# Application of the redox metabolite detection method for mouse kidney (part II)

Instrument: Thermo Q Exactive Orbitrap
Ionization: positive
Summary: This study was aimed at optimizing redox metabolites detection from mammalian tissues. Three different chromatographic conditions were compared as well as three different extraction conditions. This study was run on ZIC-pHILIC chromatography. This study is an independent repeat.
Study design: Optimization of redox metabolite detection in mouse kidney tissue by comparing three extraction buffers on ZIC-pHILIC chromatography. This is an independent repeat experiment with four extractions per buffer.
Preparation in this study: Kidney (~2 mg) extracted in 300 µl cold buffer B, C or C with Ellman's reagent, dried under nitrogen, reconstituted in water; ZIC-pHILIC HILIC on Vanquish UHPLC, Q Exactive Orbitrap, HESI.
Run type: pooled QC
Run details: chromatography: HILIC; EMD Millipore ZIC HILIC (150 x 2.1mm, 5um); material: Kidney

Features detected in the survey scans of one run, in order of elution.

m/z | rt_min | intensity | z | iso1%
206.067 | 10.69 | 3.8e4 | - | -
631.150 | 10.73 | 3.0e5 | - | -
380.858 | 10.73 | 1.2e5 | - | -
73.065 | 10.73 | 6.0e4 | - | -
189.123 | 10.73 | 5.3e4 | - | -
158.922 | 10.73 | 4.7e4 | - | -
436.866 | 10.73 | 4.6e4 | - | -
452.844 | 10.73 | 4.3e4 | - | -
252.123 | 10.73 | 4.2e4 | - | -
177.055 | 10.73 | 3.9e4 | - | -
703.575 | 10.73 | 3.6e4 | - | -
120.066 | 10.73 | 3.6e4 | - | -
268.103 | 10.76 | 3.1e5 | - | -
653.132 | 10.76 | 7.2e4 | - | -
129.091 | 10.76 | 4.8e4 | - | -
317.150 | 10.76 | 3.9e4 | - | -
137.060 | 10.76 | 3.9e4 | - | -
128.071 | 10.76 | 3.8e4 | - | -
685.204 | 10.76 | 3.7e4 | - | -
249.144 | 10.80 | 3.9e5 | - | -
223.075 | 10.80 | 3.6e5 | - | -
333.177 | 10.80 | 1.2e5 | - | -
312.116 | 10.80 | 9.4e4 | - | -
300.892 | 10.80 | 8.8e4 | - | -
414.972 | 10.80 | 8.1e4 | - | -
398.994 | 10.80 | 7.8e4 | - | -
289.176 | 10.80 | 7.5e4 | - | -
304.150 | 10.80 | 5.9e4 | - | -
323.011 | 10.80 | 4.9e4 | - | -
297.144 | 10.80 | 4.8e4 | - | -
512.949 | 10.80 | 4.5e4 | - | -
170.129 | 10.80 | 3.8e4 | - | -
274.176 | 10.84 | 2.8e5 | - | -
260.160 | 10.84 | 2.7e5 | - | -
561.194 | 10.84 | 1.9e5 | 1 | 24
383.229 | 10.84 | 1.9e5 | - | -
527.159 | 10.84 | 1.6e5 | - | -
260.044 | 10.84 | 1.5e5 | - | -
237.016 | 10.84 | 1.5e5 | - | -
348.140 | 10.84 | 1.2e5 | - | -
522.204 | 10.84 | 1.2e5 | - | -
377.113 | 10.84 | 1.0e5 | - | -
301.017 | 10.84 | 8.3e4 | - | -
464.912 | 10.84 | 6.8e4 | - | -
333.086 | 10.84 | 6.8e4 | - | -
149.060 | 10.84 | 5.7e4 | - | -
442.930 | 10.84 | 5.5e4 | - | -
155.118 | 10.84 | 5.4e4 | - | -
237.170 | 10.84 | 4.5e4 | - | -
176.103 | 10.84 | 4.3e4 | - | -
476.199 | 10.84 | 4.0e4 | - | -
107.070 | 10.84 | 3.6e4 | - | -
221.074 | 10.84 | 3.5e4 | - | -
116.107 | 10.84 | 3.4e4 | - | -
246.985 | 10.87 | 3.2e5 | - | -
226.128 | 10.87 | 2.8e5 | - | -
233.149 | 10.87 | 2.2e5 | - | -
219.027 | 10.87 | 1.8e5 | - | -
275.171 | 10.87 | 1.8e5 | - | -
219.005 | 10.87 | 1.7e5 | - | -
313.029 | 10.87 | 1.6e5 | - | -
300.075 | 10.87 | 1.5e5 | - | -
226.056 | 10.87 | 1.5e5 | - | -
469.050 | 10.87 | 1.3e5 | - | -
411.075 | 10.87 | 1.3e5 | - | -
244.067 | 10.87 | 1.1e5 | - | -
365.083 | 10.87 | 1.1e5 | - | -
453.198 | 10.87 | 1.0e5 | - | -
338.976 | 10.87 | 8.8e4 | - | -
281.030 | 10.87 | 7.8e4 | - | -
394.013 | 10.87 | 7.4e4 | - | -
316.994 | 10.87 | 7.3e4 | - | -
244.079 | 10.87 | 7.2e4 | - | -
308.127 | 10.87 | 7.0e4 | - | -
279.072 | 10.87 | 6.9e4 | - | -
525.017 | 10.87 | 6.7e4 | - | -
339.140 | 10.87 | 6.6e4 | - | -
254.087 | 10.87 | 6.2e4 | - | -
509.039 | 10.87 | 6.0e4 | - | -
174.992 | 10.87 | 5.4e4 | - | -
357.283 | 10.87 | 5.0e4 | - | -
226.159 | 10.87 | 4.1e4 | - | -
230.027 | 10.87 | 3.8e4 | - | -
550.218 | 10.87 | 3.5e4 | - | -
557.123 | 10.91 | 2.2e5 | 1 | 16
273.037 | 10.91 | 1.4e5 | - | -
307.026 | 10.91 | 1.3e5 | - | -
257.124 | 10.91 | 1.0e5 | - | -
482.998 | 10.91 | 9.6e4 | - | -
948.465 | 10.91 | 5.8e4 | - | -
237.028 | 10.91 | 5.8e4 | - | -
302.071 | 10.91 | 5.5e4 | - | -
436.934 | 10.91 | 4.9e4 | - | -
411.114 | 10.94 | 1.6e5 | - | -
346.041 | 10.94 | 1.3e5 | - | -
400.147 | 10.94 | 9.5e4 | - | -
268.967 | 10.94 | 8.7e4 | - | -
349.073 | 10.94 | 8.3e4 | - | -
399.081 | 10.94 | 7.3e4 | - | -
427.040 | 10.94 | 6.4e4 | - | -
322.999 | 10.94 | 6.2e4 | - | -
261.144 | 10.94 | 5.1e4 | - | -
229.235 | 10.94 | 4.7e4 | - | -
476.981 | 10.94 | 4.7e4 | - | -
116.071 | 10.94 | 4.4e4 | - | -
315.095 | 10.94 | 4.3e4 | - | -
212.212 | 10.94 | 4.1e4 | - | -
258.145 | 10.98 | 2.8e5 | 1 | 13
508.004 | 10.98 | 2.1e5 | - | -
181.008 | 10.98 | 2.0e5 | - | -
372.952 | 10.98 | 1.3e5 | - | -
562.156 | 10.98 | 1.1e5 | - | -
529.972 | 10.98 | 1.0e5 | - | -
246.145 | 10.98 | 9.8e4 | - | -
654.062 | 10.98 | 9.2e4 | - | -
144.066 | 10.98 | 8.6e4 | - | -
259.010 | 10.98 | 8.6e4 | - | -
273.144 | 10.98 | 8.3e4 | - | -
125.096 | 10.98 | 6.1e4 | - | -
304.162 | 10.98 | 5.7e4 | - | -
243.033 | 10.98 | 5.3e4 | - | -
340.268 | 10.98 | 4.4e4 | - | -
257.153 | 10.98 | 4.0e4 | - | -
277.180 | 10.98 | 3.4e4 | - | -
154.086 | 10.98 | 3.3e4 | - | -
589.045 | 11.02 | 3.2e5 | 1 | 21
422.036 | 11.02 | 2.6e5 | - | -
253.118 | 11.02 | 2.3e5 | - | -
611.027 | 11.02 | 1.5e5 | - | -
368.122 | 11.02 | 1.1e5 | - | -
424.042 | 11.02 | 9.0e4 | - | -
395.026 | 11.02 | 6.1e4 | - | -
153.127 | 11.02 | 5.4e4 | - | -
293.134 | 11.02 | 5.2e4 | - | -
223.064 | 11.02 | 5.1e4 | - | -
178.123 | 11.02 | 4.7e4 | - | -
265.180 | 11.02 | 4.7e4 | - | -
316.188 | 11.02 | 3.3e4 | - | -
235.154 | 11.02 | 3.3e4 | - | -
221.153 | 11.05 | 5.2e4 | - | -
115.123 | 11.05 | 5.1e4 | - | -
206.067 | 11.05 | 4.9e4 | - | -
322.295 | 11.05 | 4.8e4 | - | -
191.066 | 11.05 | 4.6e4 | - | -
239.149 | 11.05 | 4.4e4 | - | -
128.071 | 11.05 | 4.3e4 | - | -
74.098 | 11.05 | 3.8e4 | - | -
506.099 | 11.09 | 1.7e5 | - | -
288.155 | 11.09 | 9.0e4 | - | -
252.123 | 11.09 | 5.8e4 | - | -
183.102 | 11.09 | 4.2e4 | - | -
356.107 | 11.09 | 4.2e4 | - | -
309.985 | 11.09 | 4.0e4 | - | -
142.086 | 11.09 | 3.9e4 | - | -
185.990 | 11.09 | 3.5e4 | - | -
147.113 | 11.13 | 1.0e5 | - | -
274.975 | 11.13 | 9.0e4 | - | -
538.084 | 11.13 | 8.5e4 | - | -
307.150 | 11.13 | 7.0e4 | - | -
483.183 | 11.13 | 6.7e4 | - | -
136.076 | 11.13 | 5.4e4 | - | -
168.123 | 11.13 | 5.2e4 | - | -
100.024 | 11.13 | 4.8e4 | - | -
182.081 | 11.13 | 4.7e4 | - | -
154.086 | 11.13 | 4.5e4 | - | -
173.154 | 11.13 | 4.4e4 | - | -
121.966 | 11.13 | 4.2e4 | - | -
204.087 | 11.13 | 4.2e4 | - | -
183.138 | 11.13 | 4.0e4 | - | -
230.175 | 11.13 | 3.9e4 | - | -
109.101 | 11.13 | 3.7e4 | - | -
132.077 | 11.16 | 4.0e5 | - | -
152.056 | 11.16 | 2.1e5 | - | -
403.171 | 11.16 | 1.9e5 | - | -
405.162 | 11.16 | 1.5e5 | - | -
402.077 | 11.16 | 1.3e5 | - | -
347.167 | 11.16 | 1.1e5 | - | -
305.182 | 11.16 | 1.1e5 | - | -
506.007 | 11.16 | 1.1e5 | - | -
442.043 | 11.16 | 1.0e5 | - | -
290.146 | 11.16 | 9.0e4 | - | -
236.113 | 11.16 | 7.2e4 | - | -
616.053 | 11.16 | 6.9e4 | - | -
131.118 | 11.16 | 6.4e4 | - | -
443.039 | 11.16 | 4.5e4 | - | -
118.069 | 11.16 | 4.4e4 | - | -
172.097 | 11.16 | 4.4e4 | - | -
136.931 | 11.16 | 4.3e4 | - | -
251.047 | 11.16 | 4.0e4 | - | -
334.124 | 11.20 | 2.0e5 | - | -
408.029 | 11.20 | 1.7e5 | - | -
402.022 | 11.20 | 7.8e4 | - | -
464.025 | 11.20 | 7.0e4 | - | -
229.235 | 11.20 | 6.4e4 | - | -
247.165 | 11.20 | 5.7e4 | - | -
218.984 | 11.20 | 4.4e4 | - | -
169.086 | 11.20 | 4.3e4 | - | -
277.150 | 11.23 | 4.0e5 | - | -
372.545 | 11.23 | 2.8e5 | - | -
766.065 | 11.23 | 1.4e5 | - | -
348.140 | 11.23 | 1.0e5 | - | -
177.958 | 11.23 | 8.0e4 | - | -
353.121 | 11.23 | 7.1e4 | - | -
198.113 | 11.23 | 5.1e4 | - | -
327.078 | 11.23 | 4.7e4 | - | -
375.115 | 11.23 | 4.0e4 | - | -
237.170 | 11.23 | 3.8e4 | - | -
261.037 | 11.27 | 1.5e5 | - | -
283.019 | 11.27 | 1.2e5 | - | -
278.063 | 11.27 | 1.1e5 | - | -
261.155 | 11.27 | 9.5e4 | - | -
106.114 | 11.27 | 8.7e4 | - | -
90.091 | 11.27 | 8.1e4 | - | -
234.144 | 11.27 | 7.7e4 | - | -
208.982 | 11.27 | 7.5e4 | - | -
310.169 | 11.27 | 7.1e4 | - | -
225.016 | 11.27 | 6.4e4 | - | -
373.047 | 11.27 | 6.2e4 | - | -
392.166 | 11.27 | 5.6e4 | - | -
189.123 | 11.27 | 5.4e4 | - | -
215.164 | 11.27 | 5.3e4 | - | -
247.227 | 11.27 | 5.3e4 | - | -
177.055 | 11.27 | 5.1e4 | - | -
371.316 | 11.27 | 4.6e4 | - | -
127.112 | 11.27 | 4.5e4 | - | -
104.102 | 11.31 | 1.7e5 | - | -
342.091 | 11.31 | 7.1e4 | - | -
185.117 | 11.31 | 7.0e4 | - | -
357.283 | 11.31 | 7.0e4 | - | -
243.026 | 11.31 | 5.3e4 | - | -
476.199 | 11.31 | 5.3e4 | - | -
150.027 | 11.31 | 4.1e4 | - | -
205.155 | 11.34 | 3.6e5 | - | -
483.015 | 11.34 | 3.0e5 | - | -
187.000 | 11.34 | 1.8e5 | - | -
471.060 | 11.34 | 1.8e5 | - | -
104.078 | 11.34 | 1.5e5 | - | -
485.011 | 11.34 | 1.4e5 | - | -
315.059 | 11.34 | 1.3e5 | - | -
320.109 | 11.34 | 1.2e5 | - | -
252.159 | 11.34 | 8.8e4 | - | -
152.071 | 11.34 | 7.8e4 | - | -
227.100 | 11.34 | 6.8e4 | - | -
399.224 | 11.34 | 6.7e4 | - | -
127.039 | 11.34 | 5.9e4 | - | -
250.188 | 11.34 | 5.8e4 | - | -
115.112 | 11.34 | 5.5e4 | - | -
179.064 | 11.34 | 5.3e4 | - | -
230.175 | 11.34 | 5.2e4 | - | -
352.117 | 11.34 | 5.1e4 | - | -
504.997 | 11.34 | 5.1e4 | - | -
550.218 | 11.34 | 5.0e4 | - | -
147.080 | 11.34 | 5.0e4 | - | -
365.105 | 11.34 | 4.8e4 | - | -
380.242 | 11.34 | 4.8e4 | - | -
165.091 | 11.34 | 4.2e4 | - | -
370.074 | 11.38 | 1.7e5 | - | -
250.051 | 11.38 | 1.5e5 | - | -
385.208 | 11.38 | 1.4e5 | - | -
465.052 | 11.38 | 1.1e5 | - | -
321.067 | 11.38 | 1.1e5 | - | -
182.084 | 11.38 | 8.3e4 | - | -
203.007 | 11.38 | 6.2e4 | - | -
244.191 | 11.38 | 5.4e4 | - | -
306.129 | 11.38 | 5.3e4 | - | -
333.334 | 11.38 | 5.3e4 | - | -
123.080 | 11.38 | 5.2e4 | - | -
153.127 | 11.38 | 5.2e4 | - | -
107.070 | 11.38 | 5.1e4 | - | -
230.964 | 11.38 | 5.0e4 | - | -
405.300 | 11.38 | 4.9e4 | - | -
128.071 | 11.42 | 1.2e5 | - | -
104.135 | 11.42 | 1.2e5 | - | -
321.051 | 11.42 | 8.6e4 | - | -
306.070 | 11.42 | 7.3e4 | - | -
148.114 | 11.42 | 6.5e4 | - | -
281.030 | 11.42 | 6.1e4 | - | -
117.102 | 11.42 | 6.0e4 | - | -
176.924 | 11.42 | 5.1e4 | - | -
179.991 | 11.42 | 4.7e4 | - | -
183.102 | 11.42 | 4.7e4 | - | -
489.398 | 11.42 | 4.7e4 | - | -
392.288 | 11.42 | 4.7e4 | - | -
195.968 | 11.42 | 4.5e4 | - | -
118.069 | 11.42 | 4.4e4 | - | -
212.165 | 11.42 | 4.4e4 | - | -
145.097 | 11.45 | 1.9e5 | - | -
233.124 | 11.45 | 1.7e5 | - | -
485.141 | 11.45 | 1.7e5 | - | -
385.015 | 11.45 | 1.3e5 | - | -
263.087 | 11.45 | 9.0e4 | - | -
198.906 | 11.45 | 7.8e4 | - | -
170.093 | 11.45 | 6.9e4 | - | -
111.117 | 11.45 | 6.5e4 | - | -
507.123 | 11.45 | 6.5e4 | - | -
406.997 | 11.45 | 6.2e4 | - | -
102.091 | 11.45 | 5.6e4 | - | -
186.912 | 11.45 | 5.5e4 | - | -
120.972 | 11.45 | 5.4e4 | - | -
178.123 | 11.45 | 5.2e4 | - | -
158.913 | 11.45 | 5.1e4 | - | -
226.159 | 11.45 | 4.8e4 | - | -
106.086 | 11.45 | 4.7e4 | - | -
125.038 | 11.45 | 4.2e4 | - | -
174.040 | 11.45 | 3.7e4 | - | -
288.196 | 11.45 | 3.3e4 | - | -
287.038 | 11.49 | 2.7e5 | - | -
104.135 | 11.49 | 9.3e4 | - | -
634.112 | 11.49 | 8.9e4 | - | -
343.033 | 11.49 | 7.2e4 | - | -
314.147 | 11.49 | 6.8e4 | - | -
322.047 | 11.49 | 6.0e4 | - | -
371.316 | 11.49 | 5.6e4 | - | -
109.101 | 11.49 | 5.3e4 | - | -
180.102 | 11.49 | 5.3e4 | - | -
186.944 | 11.49 | 5.2e4 | - | -
238.180 | 11.49 | 5.1e4 | - | -
213.185 | 11.49 | 4.9e4 | - | -
163.112 | 11.49 | 4.3e4 | - | -
145.986 | 11.49 | 4.2e4 | - | -
612.182 | 11.49 | 4.1e4 | - | -
137.046 | 11.49 | 4.0e4 | - | -
183.138 | 11.49 | 3.4e4 | - | -
192.050 | 11.52 | 1.9e5 | - | -
333.084 | 11.52 | 1.9e5 | - | -
292.114 | 11.52 | 1.7e5 | - | -
220.925 | 11.52 | 1.0e5 | - | -
127.112 | 11.52 | 4.7e4 | - | -
249.144 | 11.52 | 4.2e4 | - | -
122.006 | 11.52 | 3.9e4 | - | -
147.080 | 11.52 | 3.6e4 | - | -
145.122 | 11.52 | 3.6e4 | - | -
234.918 | 11.52 | 3.5e4 | - | -
260.149 | 11.52 | 3.3e4 | - | -
137.096 | 11.52 | 3.3e4 | - | -
164.930 | 11.56 | 1.8e5 | - | -
287.135 | 11.56 | 1.1e5 | - | -
191.103 | 11.56 | 1.1e5 | - | -
309.020 | 11.56 | 1.0e5 | - | -
355.019 | 11.56 | 8.7e4 | - | -
178.036 | 11.56 | 5.8e4 | - | -
305.145 | 11.56 | 5.3e4 | - | -
265.180 | 11.56 | 5.0e4 | - | -
142.123 | 11.56 | 4.7e4 | - | -
250.188 | 11.56 | 4.7e4 | - | -
252.123 | 11.56 | 4.6e4 | - | -
169.086 | 11.56 | 4.3e4 | - | -
307.161 | 11.56 | 4.1e4 | - | -
309.129 | 11.60 | 2.9e5 | - | -
114.066 | 11.60 | 2.6e5 | - | -
126.022 | 11.60 | 2.1e5 | - | -
280.092 | 11.60 | 1.8e5 | - | -
118.061 | 11.60 | 1.5e5 | - | -
165.087 | 11.60 | 1.1e5 | - | -
162.113 | 11.60 | 9.8e4 | - | -
298.097 | 11.60 | 7.8e4 | - | -
213.085 | 11.60 | 5.1e4 | - | -
124.041 | 11.60 | 3.5e4 | - | -
235.206 | 11.60 | 3.3e4 | - | -
134.966 | 11.63 | 4.3e4 | - | -
157.086 | 11.63 | 3.7e4 | - | -
156.948 | 11.67 | 1.4e5 | - | -
290.146 | 11.67 | 1.2e5 | - | -
132.102 | 11.67 | 1.1e5 | - | -
225.196 | 11.67 | 5.7e4 | - | -
190.924 | 11.67 | 5.5e4 | - | -
195.025 | 11.67 | 5.3e4 | - | -
230.140 | 11.67 | 3.6e4 | - | -
196.941 | 11.67 | 3.4e4 | - | -
323.145 | 11.71 | 1.4e5 | - | -
304.162 | 11.71 | 9.7e4 | - | -
247.140 | 11.71 | 7.8e4 | - | -
74.060 | 11.71 | 5.2e4 | - | -
156.138 | 11.71 | 4.4e4 | - | -
194.154 | 11.71 | 3.9e4 | - | -
138.091 | 11.71 | 3.4e4 | - | -
131.086 | 11.71 | 3.4e4 | - | -
218.984 | 11.71 | 3.3e4 | - | -
590.090 | 11.74 | 5.6e4 | - | -
484.277 | 11.74 | 5.2e4 | - | -
314.147 | 11.74 | 4.3e4 | - | -
223.097 | 11.74 | 4.2e4 | - | -
177.055 | 11.74 | 4.0e4 | - | -
612.183 | 11.74 | 3.5e4 | - | -
260.149 | 11.74 | 3.4e4 | - | -
242.642 | 11.78 | 2.1e5 | 2 | 26
265.112 | 11.78 | 1.9e5 | - | -
173.154 | 11.78 | 4.9e4 | - | -
188.176 | 11.78 | 4.4e4 | - | -
221.074 | 11.78 | 3.9e4 | - | -
276.155 | 11.78 | 3.7e4 | - | -
273.254 | 11.78 | 3.6e4 | - | -
202.144 | 11.78 | 3.4e4 | - | -
635.142 | 11.82 | 2.9e5 | 1 | 21
292.043 | 11.82 | 6.5e4 | - | -
657.125 | 11.82 | 6.0e4 | - | -
280.105 | 11.82 | 4.6e4 | - | -
733.109 | 11.82 | 4.2e4 | - | -
711.128 | 11.82 | 4.2e4 | - | -
263.087 | 11.82 | 4.2e4 | - | -
